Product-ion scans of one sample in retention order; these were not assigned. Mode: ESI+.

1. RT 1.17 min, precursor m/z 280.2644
120.034; 2
123.086; 2
136.048; 2
148.010; 3
149.017; 1
150.085; 2
153.025; 12
154.004; 5
164.036; 1
178.063; 2
180.013; 100
181.116; 2
182.030; 12
202.009; 1
207.107; 1
229.967; 2
238.120; 1
248.066; 3
249.094; 2
252.050; 3
262.056; 4
263.202; 1
265.964; 1

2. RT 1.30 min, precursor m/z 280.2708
109.067; 2
120.061; 4
139.100; 1
147.977; 7
149.992; 3
151.081; 2
153.026; 10
154.023; 2
168.079; 2
175.108; 2
180.031; 100
181.035; 3
182.012; 11
184.080; 3
187.999; 1
202.071; 1
220.156; 2
230.111; 2
231.129; 1
248.030; 2
249.085; 3
252.097; 2
255.960; 2
256.831; 1
257.170; 2
263.034; 1
264.911; 1
265.972; 1

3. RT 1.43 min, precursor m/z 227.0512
137.071; 3
141.053; 2
146.928; 3
151.080; 5
153.144; 2
164.996; 11
165.908; 3
167.048; 70
168.127; 5
175.084; 2
181.038; 2
183.025; 100
183.912; 6
193.031; 6
207.084; 11
208.010; 2
209.040; 23
210.804; 2

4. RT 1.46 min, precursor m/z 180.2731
121.935; 15
139.149; 20
148.990; 19
150.043; 29
153.047; 54
157.898; 24
159.941; 100
160.950; 29
161.953; 59

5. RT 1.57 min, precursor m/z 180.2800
119.050; 24
120.015; 75
139.116; 36
147.945; 37
152.084; 25
152.961; 89
158.982; 29
159.936; 100
160.975; 86
163.053; 36
163.833; 30

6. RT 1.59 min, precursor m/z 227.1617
123.010; 6
127.142; 4
149.147; 3
164.981; 9
167.049; 100
168.928; 3
170.992; 2
175.137; 2
179.149; 4
181.055; 5
182.026; 4
183.012; 88
183.816; 4
184.903; 4
189.241; 3
202.835; 3
207.080; 17
209.109; 35
221.897; 3
224.866; 2

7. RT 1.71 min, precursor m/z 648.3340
311.977; 11
321.830; 5
333.939; 5
334.913; 23
335.984; 5
348.785; 5
361.898; 12
362.976; 8
364.993; 15
389.956; 4
391.948; 100
392.957; 28
393.914; 7
419.008; 4
440.041; 4
441.097; 5
471.762; 6
489.040; 8
520.015; 6
549.080; 6
567.073; 4
575.712; 4
591.289; 4
616.360; 4
618.256; 6
628.667; 4
628.952; 5
640.357; 5

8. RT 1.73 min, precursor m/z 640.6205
185.813; 8
196.106; 100
197.075; 18
214.157; 30
215.095; 7
310.138; 8
314.100; 8
345.147; 6
427.240; 25
428.293; 7
512.980; 8
527.271; 36
547.055; 7
578.076; 10
592.560; 7
593.826; 7
607.889; 8
612.414; 7
614.844; 7
615.523; 6
617.401; 6
620.921; 6
621.344; 7
621.613; 7
622.013; 6
622.311; 11
622.885; 14
623.250; 8

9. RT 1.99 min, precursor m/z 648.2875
310.831; 6
311.947; 8
319.990; 5
321.864; 8
332.940; 4
333.976; 7
334.973; 24
354.033; 5
360.115; 5
361.948; 9
362.869; 7
364.973; 11
365.971; 6
391.079; 7
391.940; 100
392.679; 4
392.953; 18
413.049; 5
489.172; 4
519.050; 5
520.060; 8
520.913; 7
555.975; 5
590.086; 4
600.889; 9
626.435; 5
629.133; 5
630.000; 4

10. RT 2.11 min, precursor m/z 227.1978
123.041; 8
141.082; 4
151.049; 6
157.178; 3
165.045; 13
166.029; 5
167.005; 100
181.162; 3
183.086; 57
183.838; 3
195.079; 3
202.806; 3
203.835; 2
207.074; 19
208.066; 7
209.044; 31
209.843; 3

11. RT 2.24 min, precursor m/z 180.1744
107.926; 6
120.038; 45
148.022; 24
150.162; 10
153.010; 38
159.024; 12
159.969; 100
160.984; 30
177.883; 35

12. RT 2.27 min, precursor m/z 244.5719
120.064; 8
125.056; 7
127.047; 3
129.054; 12
130.083; 3
141.026; 4
159.078; 3
167.054; 6
169.007; 100
169.962; 12
172.917; 4
181.032; 14
183.012; 68
184.020; 7
192.982; 7
195.011; 16
195.968; 2
199.101; 3
201.014; 88
201.936; 4
211.006; 27
212.991; 42
214.027; 2
215.055; 5
217.097; 12
225.039; 26
226.048; 3
227.027; 3

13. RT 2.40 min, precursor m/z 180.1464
120.014; 37
123.052; 11
152.996; 57
158.983; 22
159.886; 100
160.059; 41
160.889; 29
161.865; 9
163.836; 9
177.911; 17

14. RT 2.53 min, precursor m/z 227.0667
106.928; 2
122.033; 3
127.053; 3
133.084; 3
138.991; 5
141.015; 6
151.008; 2
164.992; 7
165.997; 6
167.071; 100
182.170; 7
183.040; 89
183.905; 2
190.053; 3
191.046; 6
193.147; 2
194.061; 4
195.012; 9
206.209; 2
207.073; 9
208.062; 7
209.120; 24

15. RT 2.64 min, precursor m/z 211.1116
137.133; 1
138.055; 1
141.081; 5
151.030; 5
151.968; 1
154.941; 1
155.137; 1
156.950; 1
165.147; 1
167.018; 15
168.020; 1
169.023; 100
170.003; 2
176.942; 1
178.958; 2
181.084; 2
183.011; 6
191.023; 7
191.966; 1
193.008; 3

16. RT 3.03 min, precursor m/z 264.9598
139.082; 8
175.005; 8
189.928; 10
193.991; 7
205.050; 7
205.957; 6
206.809; 7
209.891; 11
211.006; 8
217.082; 7
218.974; 7
221.115; 10
221.991; 8
223.042; 13
223.877; 7
229.167; 10
229.865; 10
233.001; 100
234.939; 9
241.894; 6
245.040; 25
246.202; 8
246.990; 31
247.278; 8
247.897; 10
250.001; 10
254.127; 14
254.805; 6

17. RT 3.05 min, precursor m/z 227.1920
113.022; 3
114.022; 5
121.084; 3
150.987; 4
152.928; 8
166.022; 6
167.025; 100
168.963; 2
181.108; 19
183.054; 91
193.116; 11
201.897; 3
207.097; 22
207.988; 3
208.961; 23
209.130; 18
211.021; 3
214.053; 5

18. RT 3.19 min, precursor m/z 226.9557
100.050; 5
137.076; 6
139.031; 5
141.069; 5
148.015; 3
154.991; 4
164.979; 13
167.027; 100
168.115; 3
171.994; 4
180.930; 3
182.084; 5
183.046; 93
184.018; 8
207.025; 29
208.116; 9
208.817; 10
209.055; 45
209.842; 9

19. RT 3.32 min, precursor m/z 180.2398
107.141; 32
112.109; 24
120.926; 16
140.991; 32
152.940; 63
158.831; 73
159.914; 100
160.859; 15
176.952; 22

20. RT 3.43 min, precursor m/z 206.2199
134.083; 11
144.959; 16
163.115; 25
166.178; 23
172.053; 18
172.991; 16
174.146; 16
177.084; 14
182.053; 71
185.827; 26
186.905; 100
188.990; 23
189.803; 39

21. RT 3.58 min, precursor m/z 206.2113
102.921; 43
120.022; 27
164.956; 56
175.895; 37
186.838; 56
187.021; 26
188.901; 40
195.185; 100

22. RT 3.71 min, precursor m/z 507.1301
265.064; 34
337.878; 21
393.982; 19
427.090; 44
429.503; 19
429.971; 20
440.995; 25
444.138; 55
460.941; 39
461.964; 25
462.990; 18
464.077; 28
465.130; 29
472.120; 35
475.905; 20
477.745; 23
482.528; 46
483.016; 28
487.919; 100
488.416; 57
488.803; 32
489.047; 34
489.282; 58
489.745; 27
490.083; 22
490.966; 34
497.343; 20
502.522; 19

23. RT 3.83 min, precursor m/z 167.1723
138.027; 95
143.428; 100
165.021; 49

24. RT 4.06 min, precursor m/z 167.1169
107.022; 79
126.924; 25
133.082; 65
138.053; 30
148.021; 43
148.984; 100

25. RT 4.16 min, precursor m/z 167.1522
133.053; 100

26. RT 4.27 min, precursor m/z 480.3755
167.033; 100
168.071; 8
169.055; 5
208.022; 7
209.026; 90
210.067; 9
227.049; 33
228.070; 4
348.975; 14
358.013; 12
367.025; 17
391.761; 4
392.341; 5
445.027; 9
445.886; 5
454.053; 17
454.552; 10
454.982; 10
457.553; 4
462.017; 7
463.029; 33
464.028; 13
469.962; 6
470.810; 17
471.019; 34
471.496; 14
472.049; 55
472.993; 5

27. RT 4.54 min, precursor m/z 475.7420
248.115; 4
249.036; 100
250.016; 14
251.021; 4
298.043; 3
308.050; 3
318.014; 3
327.960; 3
345.922; 10
360.085; 3
369.084; 3
384.974; 4
410.462; 3
416.130; 3
429.831; 4
431.104; 3
432.969; 4
433.968; 4
444.182; 3
453.026; 4
456.068; 14
457.138; 4
457.544; 3
458.043; 4
459.243; 67
460.207; 17
464.991; 3
467.704; 3

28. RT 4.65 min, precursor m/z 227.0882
120.959; 1
165.050; 1
165.986; 2
167.043; 100
179.150; 2
181.053; 1
183.020; 21
184.048; 2
189.142; 1
193.011; 2
195.047; 3
206.936; 2
207.201; 4
208.007; 25
209.100; 6
213.147; 1

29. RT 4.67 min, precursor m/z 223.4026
108.997; 24
119.020; 63
121.990; 25
133.176; 15
147.177; 13
161.067; 17
164.111; 15
165.000; 16
178.063; 54
179.060; 26
181.045; 39
183.066; 46
193.976; 14
194.183; 15
203.068; 100
203.992; 13

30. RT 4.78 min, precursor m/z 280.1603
107.062; 3
120.139; 3
121.100; 5
136.046; 6
137.109; 6
138.052; 4
147.991; 9
150.035; 5
153.031; 12
153.980; 3
173.958; 3
178.057; 3
180.042; 100
182.016; 18
221.157; 6
233.099; 3
238.035; 3
238.280; 4
243.111; 5
248.015; 3
248.236; 5
252.086; 6
253.179; 3
257.813; 4
260.229; 7
260.988; 15
262.141; 4
262.901; 4

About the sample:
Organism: Fungi
Mass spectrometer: amaZon X
Preparation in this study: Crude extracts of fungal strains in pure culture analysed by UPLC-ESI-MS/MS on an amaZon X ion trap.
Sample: setting: root endosphere isolate; material: crude extract of pure fungal culture; method: UPLC-ESI-MS/MS, amaZon X
Study: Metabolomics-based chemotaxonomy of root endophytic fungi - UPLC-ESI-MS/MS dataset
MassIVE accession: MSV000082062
